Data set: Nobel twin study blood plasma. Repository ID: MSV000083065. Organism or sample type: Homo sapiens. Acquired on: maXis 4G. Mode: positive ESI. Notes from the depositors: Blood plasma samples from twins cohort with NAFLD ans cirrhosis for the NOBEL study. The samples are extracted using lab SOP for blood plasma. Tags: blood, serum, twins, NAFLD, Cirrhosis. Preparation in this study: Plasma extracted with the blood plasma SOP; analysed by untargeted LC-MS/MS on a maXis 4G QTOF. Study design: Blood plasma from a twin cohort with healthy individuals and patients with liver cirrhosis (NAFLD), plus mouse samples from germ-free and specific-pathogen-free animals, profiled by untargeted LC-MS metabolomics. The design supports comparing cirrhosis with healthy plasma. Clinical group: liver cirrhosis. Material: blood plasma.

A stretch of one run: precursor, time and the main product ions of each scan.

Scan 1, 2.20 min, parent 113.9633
88.0226; 8
90.9493; 8
113.9637; 100

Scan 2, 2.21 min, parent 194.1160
123.9571; 14
133.0262; 15
133.0977; 20
135.0417; 49
138.0668; 21
152.9546; 30
162.0492; 17
164.0894; 36
167.9840; 15
169.9499; 19
174.9875; 18
175.1519; 18
177.0516; 20
194.1173; 100

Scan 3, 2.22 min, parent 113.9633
100.9425; 7
113.9622; 100

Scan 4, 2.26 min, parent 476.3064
133.0867; 61
177.1144; 15
190.1233; 14
193.0576; 13
210.9145; 12
221.1263; 13
235.1214; 13
279.0426; 14
392.1760; 19
423.0210; 14
459.0027; 15
459.2843; 100
460.2842; 24
476.3112; 51

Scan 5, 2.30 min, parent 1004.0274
125.1522; 11
199.0540; 7
222.1793; 7
234.0783; 6
263.9560; 7
293.1003; 6
452.0112; 7
543.1111; 6
571.1423; 9
628.0074; 10
830.3395; 6
886.1684; 7
943.9887; 100
944.9899; 13

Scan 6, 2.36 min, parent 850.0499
236.9588; 6
256.9615; 5
361.9409; 5
368.9795; 7
459.1951; 5
566.9396; 6
675.9801; 6
676.9915; 12
807.9342; 9
807.9982; 100
809.0009; 15
810.0182; 6
834.2437; 6
850.0465; 20

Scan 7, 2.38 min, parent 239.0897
113.9957; 6
116.9881; 7
135.9464; 7
141.9557; 15
150.9664; 8
179.0731; 6
195.1331; 9
198.9598; 8
200.9411; 8
218.0779; 9
239.0874; 100

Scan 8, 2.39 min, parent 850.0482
155.9790; 10
173.9958; 7
201.9660; 7
210.9609; 7
230.9262; 7
358.8694; 7
419.7065; 8
515.9523; 7
675.9947; 8
676.9736; 9
679.3660; 8
808.0016; 100
809.0102; 10
850.0591; 17

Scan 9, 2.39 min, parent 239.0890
141.9547; 9
143.9969; 13
146.0556; 13
157.0101; 15
160.9894; 11
175.1407; 14
213.1042; 11
214.9924; 18
216.0567; 10
216.9608; 10
217.0423; 13
220.0926; 10
222.1115; 14
239.0903; 100

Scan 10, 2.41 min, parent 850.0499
227.0869; 5
245.9325; 7
267.9921; 6
289.0694; 7
299.9220; 8
359.9450; 7
382.9457; 5
543.9669; 6
543.9946; 6
612.4733; 7
807.9037; 7
808.0038; 100
808.9998; 7
850.0568; 16

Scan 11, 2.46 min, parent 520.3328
89.0580; 24
133.0847; 44
178.1214; 18
221.1309; 23
295.1511; 20
339.0729; 20
431.9679; 22
476.9714; 19
498.4961; 91
503.3026; 85
504.3015; 33
505.2943; 19
505.3250; 24
507.5008; 100

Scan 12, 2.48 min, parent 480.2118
142.0169; 9
194.0800; 13
267.1089; 28
273.1297; 12
285.1246; 29
286.1292; 13
287.1535; 17
300.1492; 10
302.1351; 13
329.1743; 10
357.1570; 14
376.0309; 12
399.0363; 10
480.2139; 100

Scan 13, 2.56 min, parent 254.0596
108.0456; 20
133.0625; 17
147.0772; 22
156.0102; 52
160.0876; 19
165.1041; 14
177.1286; 14
188.0860; 31
189.0854; 24
195.0966; 26
216.0604; 14
217.0357; 14
225.0631; 14
254.0620; 100

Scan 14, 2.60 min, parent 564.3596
87.0433; 15
89.0610; 58
133.0850; 20
177.1122; 34
203.0992; 14
287.0999; 14
290.9988; 13
316.9850; 16
351.0045; 12
391.1927; 12
493.2267; 14
542.5198; 13
547.3380; 31
564.3615; 100

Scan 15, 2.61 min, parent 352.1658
120.0803; 85
121.0841; 12
144.0794; 6
146.0594; 15
159.0880; 5
175.0848; 9
188.0712; 45
189.0720; 17
205.0997; 47
206.1043; 12
309.0036; 7
335.0044; 5
337.0757; 5
352.1669; 100

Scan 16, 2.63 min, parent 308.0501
125.0154; 10
139.0441; 4
140.0225; 5
141.0103; 14
143.0079; 4
152.0253; 37
154.0246; 6
169.0036; 34
170.0369; 19
171.0012; 10
198.0314; 100
200.0252; 18
226.8844; 4
308.0524; 51

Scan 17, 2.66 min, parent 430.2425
115.0399; 12
123.1156; 14
144.0689; 4
159.0645; 19
165.0209; 4
216.1240; 83
217.1240; 12
250.9623; 3
254.0242; 3
272.0177; 4
340.3789; 5
383.0133; 4
392.0219; 4
430.2462; 100

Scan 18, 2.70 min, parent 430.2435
115.0401; 5
123.1156; 5
154.0845; 2
159.0676; 6
160.0631; 3
176.0910; 4
216.1229; 46
217.1271; 11
223.0229; 2
242.1270; 2
253.0922; 2
287.0996; 2
324.9758; 2
430.2452; 100

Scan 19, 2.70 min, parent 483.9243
86.0966; 57
128.9711; 13
132.0993; 100
132.9900; 13
133.1037; 13
150.0623; 12
159.0905; 45
174.9901; 15
185.1133; 13
216.0970; 21
239.1151; 17
292.1826; 12
365.6674; 14
481.2548; 18

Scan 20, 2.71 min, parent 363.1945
86.0960; 100
97.0639; 13
132.1022; 17
142.0629; 17
159.0941; 35
167.0930; 14
170.0591; 22
202.1030; 13
259.0827; 11
263.1507; 21
265.0620; 13
277.1434; 23
295.1690; 16
308.1167; 13

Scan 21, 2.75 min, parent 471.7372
86.0951; 100
132.1027; 48
133.1059; 15
165.0756; 16
169.0779; 13
198.1012; 10
201.1193; 9
245.1886; 9
296.1519; 12
306.1164; 11
324.1458; 15
397.1897; 10
406.1877; 16
453.1880; 11

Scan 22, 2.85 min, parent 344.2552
86.0941; 21
120.0856; 12
136.0753; 38
149.0681; 27
150.0738; 11
150.0925; 17
151.1001; 30
168.0998; 19
180.0444; 41
198.0589; 100
199.0553; 10
199.1812; 67
227.1765; 86
231.1771; 13

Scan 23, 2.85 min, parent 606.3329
166.0879; 12
209.0674; 14
223.0364; 12
227.0521; 15
340.1950; 15
351.1599; 15
372.2067; 12
373.1437; 13
407.2485; 17
407.2725; 16
565.0886; 12
570.9571; 13
597.3170; 26
606.3312; 100

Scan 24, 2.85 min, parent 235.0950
99.0793; 67
122.0209; 73
137.0649; 100
147.0634; 62
155.0014; 87
163.0693; 57
188.0712; 72
192.0123; 63
202.1246; 88
206.9970; 58
209.0504; 68
217.1362; 60
229.0361; 68
230.8950; 58

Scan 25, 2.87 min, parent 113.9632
90.9474; 20
102.0052; 10
108.8716; 10
113.9631; 100

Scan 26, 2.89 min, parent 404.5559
86.0951; 100
132.1005; 92
133.0520; 12
159.0926; 19
224.0552; 12
225.1715; 37
246.1902; 21
256.0077; 18
261.1232; 15
296.0739; 15
299.1127; 15
319.2343; 15
379.2582; 27
382.2202; 16

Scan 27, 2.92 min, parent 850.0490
212.9120; 5
228.9209; 4
234.9628; 11
235.9874; 4
267.1353; 5
350.7588; 4
392.9253; 4
432.9465; 4
482.0073; 5
543.9677; 4
675.9928; 9
808.0014; 100
808.9899; 6
850.0384; 17

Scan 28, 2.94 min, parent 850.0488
177.9832; 5
243.9355; 5
245.9413; 9
299.9280; 8
329.9890; 5
675.9791; 12
679.0850; 6
710.7243; 5
743.9178; 5
807.9210; 6
808.0035; 100
809.0230; 11
823.4468; 6
850.0509; 19

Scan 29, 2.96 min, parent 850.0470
142.9564; 8
212.9146; 8
215.9712; 8
228.9078; 7
299.9286; 10
660.9858; 8
675.9795; 23
759.8024; 8
808.0048; 100
809.0150; 29
809.9858; 7
812.0120; 10
847.6448; 9
850.0464; 23

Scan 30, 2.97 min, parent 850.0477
115.0355; 6
120.0661; 5
161.0409; 6
182.9660; 7
212.9113; 6
330.1783; 6
425.1271; 6
563.9669; 10
676.0076; 8
700.7616; 6
807.9988; 100
809.0031; 23
846.2098; 6
850.0536; 18
